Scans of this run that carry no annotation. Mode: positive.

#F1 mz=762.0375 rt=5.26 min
strong (>30%): 703.5637 723.5369 724.5441 732.0249 762.0328
medium (5-30%): 184.0719 185.0743 540.4758 541.4726 664.4635 680.4388 701.5651 702.5784 731.5347

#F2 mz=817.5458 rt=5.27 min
strong (>30%): 219.1742 564.3409 817.5402
medium (5-30%): 217.1574 346.1784 632.3342 688.3945 744.4506 782.5064
weak (<5%): 203.1453 260.1641 576.2749 772.5333

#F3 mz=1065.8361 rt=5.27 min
strong (>30%): 664.4632 723.5461
medium (5-30%): 707.5448 707.5880 715.5093 723.5059 723.5766 1024.6996 1048.6753

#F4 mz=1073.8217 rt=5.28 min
strong (>30%): 723.5348 1073.8083
medium (5-30%): 540.4728 664.4682 724.5339

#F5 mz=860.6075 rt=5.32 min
strong (>30%): 518.4896 842.5952 860.6000
medium (5-30%): 262.2551 500.4825 536.4988 802.5413
weak (<5%): 264.2675 502.4933 680.5453 775.5092 800.5036 802.5879 829.4955

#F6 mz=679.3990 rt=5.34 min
strong (>30%): 59.0642 184.0721 621.3412
medium (5-30%): 124.9953 185.0771 186.0764 186.0817 619.1332 619.1788
weak (<5%): 621.3721

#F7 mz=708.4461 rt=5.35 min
strong (>30%): 88.1131 621.3470
medium (5-30%): 184.0714 259.2046 415.1762 525.5054 593.5028 621.3168 632.3250 649.4961 690.3599
weak (<5%): 88.0779

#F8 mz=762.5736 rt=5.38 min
strong (>30%): 704.5225
medium (5-30%): 184.0733 762.5751

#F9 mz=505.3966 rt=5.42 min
strong (>30%): 59.0638 505.4005
medium (5-30%): 115.0890 445.3733 463.2745 470.3737

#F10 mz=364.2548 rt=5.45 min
strong (>30%): 162.9475 281.2032 355.2443 364.2571
medium (5-30%): 222.0232 246.1155 261.1395 355.2589
weak (<5%): 100.1147 127.0837 250.2539

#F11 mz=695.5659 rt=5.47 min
strong (>30%): 695.5616
medium (5-30%): 512.4992 580.5395 636.4935
weak (<5%): 506.4878

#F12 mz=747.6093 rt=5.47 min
strong (>30%): 184.0728 689.5566 747.6009

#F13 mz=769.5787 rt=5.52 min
strong (>30%): 769.5750
medium (5-30%): 184.0735 710.4233
weak (<5%): 185.0772 310.3089 586.5134 709.4213 710.5090 711.5347 752.5103

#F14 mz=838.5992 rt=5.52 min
strong (>30%): 780.5518
medium (5-30%): 184.0732 753.5237 838.6021

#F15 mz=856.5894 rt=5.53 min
strong (>30%): 184.0726 798.5643
medium (5-30%): 633.4240 730.5361 752.5148 753.5106 754.5346 755.5417 756.5110 756.5495 757.5633 776.5196 796.4984 826.4866

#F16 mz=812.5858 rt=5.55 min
strong (>30%): 754.5376
medium (5-30%): 184.0732 627.5273 752.5089 812.5845

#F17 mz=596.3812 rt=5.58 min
strong (>30%): 439.2020 495.2674 551.3284 596.3849
medium (5-30%): 327.0803 383.1381
weak (<5%): 497.2789 551.2942

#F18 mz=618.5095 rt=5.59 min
strong (>30%): 618.5089
medium (5-30%): 100.1120 141.0200 159.0311 177.0395 385.3248 385.3390
weak (<5%): 83.0815 88.1139 177.0567 519.4062 562.4124

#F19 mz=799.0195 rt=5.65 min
strong (>30%): 184.0721 778.5289
medium (5-30%): 219.1821 613.4959 613.5245 780.5228 780.5425

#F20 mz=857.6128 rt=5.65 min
strong (>30%): 184.0735 756.5535 757.5555 758.5557
medium (5-30%): 74.0978 185.0760 502.3344 578.5208 579.5358 580.5266 603.2657 778.5289 799.5426 813.5128

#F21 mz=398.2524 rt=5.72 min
strong (>30%): 319.1940 320.1977 398.2536
medium (5-30%): 163.0135 293.1780 294.1860
weak (<5%): 86.0989 100.1138 162.9478 363.2539

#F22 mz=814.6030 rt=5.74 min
strong (>30%): 756.5518
medium (5-30%): 184.0733 814.6020

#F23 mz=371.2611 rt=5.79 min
strong (>30%): 362.2638 371.2638
medium (5-30%): 162.9480 184.0730 222.0184 264.2760
weak (<5%): 136.9344 147.0672 329.2074 362.2931

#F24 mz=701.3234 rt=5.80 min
strong (>30%): 184.0751

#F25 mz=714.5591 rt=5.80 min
strong (>30%): 573.4850 666.4758 703.5701
medium (5-30%): 184.0732 542.4928 704.5788

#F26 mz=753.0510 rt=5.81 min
strong (>30%): 184.0746 666.4805 703.5754 725.5552
medium (5-30%): 524.3007 542.4922 597.4841 619.4632 704.5809 726.5564 743.4594
weak (<5%): 727.5715

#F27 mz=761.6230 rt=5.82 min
strong (>30%): 703.5729
medium (5-30%): 184.0741 761.6190

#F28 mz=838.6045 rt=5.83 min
strong (>30%): 780.5508
medium (5-30%): 184.0738 838.6042

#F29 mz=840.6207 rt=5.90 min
strong (>30%): 782.5674
medium (5-30%): 184.0737 840.6199

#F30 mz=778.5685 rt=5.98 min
strong (>30%): 595.4675 719.4612
medium (5-30%): 146.9810 184.0730 573.4852 751.5726 752.5760
weak (<5%): 692.5046 776.0530

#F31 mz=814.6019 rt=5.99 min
strong (>30%): 629.5395 756.5511
medium (5-30%): 184.0741 628.5371 673.5163

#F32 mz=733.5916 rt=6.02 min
strong (>30%): 184.0729 185.0757
medium (5-30%): 125.0002 731.2135

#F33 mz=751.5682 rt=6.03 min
strong (>30%): 751.5653
medium (5-30%): 568.5034 692.4958
weak (<5%): 476.3107 478.3257 504.3402 549.4818 566.5345 623.4024 732.5583

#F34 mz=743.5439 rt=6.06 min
strong (>30%): 184.0738 732.5510
medium (5-30%): 571.4727 602.5098 684.4758 695.4527 725.5730
weak (<5%): 478.3267 549.4880

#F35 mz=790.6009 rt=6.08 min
strong (>30%): 732.5513
medium (5-30%): 184.0739

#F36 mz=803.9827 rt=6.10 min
strong (>30%): 184.0732 782.5671 783.5627
medium (5-30%): 185.0769 599.4974 621.4777 745.4707 780.5720 783.5844 784.5767

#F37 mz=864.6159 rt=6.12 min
strong (>30%): 806.5636
medium (5-30%): 184.0750 864.6055

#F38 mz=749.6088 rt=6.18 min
strong (>30%): 184.0723 749.6123
medium (5-30%): 739.5584
weak (<5%): 185.0753 717.5687 740.5973

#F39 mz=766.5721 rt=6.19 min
strong (>30%): 625.5070 758.5648 766.5652
medium (5-30%): 184.0730 581.5430 624.5020
weak (<5%): 623.5030

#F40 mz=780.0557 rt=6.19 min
strong (>30%): 184.0723 758.5641 759.5700 760.5728
medium (5-30%): 185.0759 575.5041 597.4836 721.4734

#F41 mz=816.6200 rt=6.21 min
strong (>30%): 758.5661
medium (5-30%): 184.0731 816.6140

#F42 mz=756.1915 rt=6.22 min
strong (>30%): 184.0734

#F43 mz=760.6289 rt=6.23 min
strong (>30%): 184.0730 185.0759 186.0777
medium (5-30%): 125.0005 758.1425

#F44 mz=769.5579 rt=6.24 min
strong (>30%): 758.5632
medium (5-30%): 184.0727 580.5341 597.4816 721.4727 759.5626

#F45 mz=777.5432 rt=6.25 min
strong (>30%): 777.5373
medium (5-30%): 478.3277 502.3269 649.4154
weak (<5%): 184.0731 443.2502 478.2660 502.2704 575.5000 637.4159 640.2736 664.2643 737.4404 758.5665

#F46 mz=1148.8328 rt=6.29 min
strong (>30%): 758.5673 759.5676 780.5486 781.5506 1148.8296
medium (5-30%): 184.0733 597.4955 721.4789 722.4886 782.5507 784.5957
weak (<5%): 746.5663

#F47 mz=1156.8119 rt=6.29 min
strong (>30%): 1156.8207
medium (5-30%): 758.5739 760.5794 784.5745 785.5844
weak (<5%): 184.0726 746.5709 759.5635 759.5795 761.5706 784.6071 808.5659 808.5889 809.5755

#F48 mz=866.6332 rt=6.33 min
strong (>30%): 808.5833
medium (5-30%): 184.0741 866.6243

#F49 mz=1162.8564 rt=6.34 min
strong (>30%): 758.5677 759.5741 782.5577 784.5763 785.5947
medium (5-30%): 184.0744 746.5610 760.5904 780.5580 781.5444 783.6028 785.5598 786.5901 808.5873

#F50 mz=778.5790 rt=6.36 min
strong (>30%): 778.5840
medium (5-30%): 184.0741 637.5164
weak (<5%): 579.5345 743.6121 760.5961

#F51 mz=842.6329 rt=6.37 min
strong (>30%): 784.5826
medium (5-30%): 184.0736 842.6296

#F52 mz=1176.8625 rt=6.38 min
strong (>30%): 784.5806 785.5822
medium (5-30%): 184.0739

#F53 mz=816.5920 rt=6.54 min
strong (>30%): 758.5635 816.5842
medium (5-30%): 184.0726 631.5628
weak (<5%): 757.5131

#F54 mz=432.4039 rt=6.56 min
strong (>30%): 165.0917 166.0945
medium (5-30%): 137.0933 397.3656 397.3853 415.2271
weak (<5%): 83.0896 207.1280

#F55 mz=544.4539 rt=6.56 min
strong (>30%): 327.2535 355.2816 383.3112 544.4602
medium (5-30%): 127.1118 155.1399 526.3243
weak (<5%): 57.0728

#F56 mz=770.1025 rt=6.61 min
strong (>30%): 184.0732 760.5781 761.5840 762.5867
medium (5-30%): 185.0757

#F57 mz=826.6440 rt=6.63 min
strong (>30%): 184.0724 768.5867
medium (5-30%): 766.5779 766.6100 768.6296 808.5710 808.6361
weak (<5%): 583.5303 766.5504

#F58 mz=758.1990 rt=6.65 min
strong (>30%): 184.0730
medium (5-30%): 185.0760

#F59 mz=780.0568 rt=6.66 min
strong (>30%): 780.0576
medium (5-30%): 184.0722 478.3311 504.3430
weak (<5%): 479.3320 505.3454 577.5179 578.5189 639.5321 651.4373 651.9398 740.4624 760.5806 761.5847

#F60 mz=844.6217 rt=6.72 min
strong (>30%): 761.5840 786.5978 844.6204
medium (5-30%): 184.0724 760.5830

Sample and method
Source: Homo sapiens
Sample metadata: treatment: rest; material: plasma; method: reversed-phase LC-MS, positive mode, QTOF; clinical group: healthy control
Project: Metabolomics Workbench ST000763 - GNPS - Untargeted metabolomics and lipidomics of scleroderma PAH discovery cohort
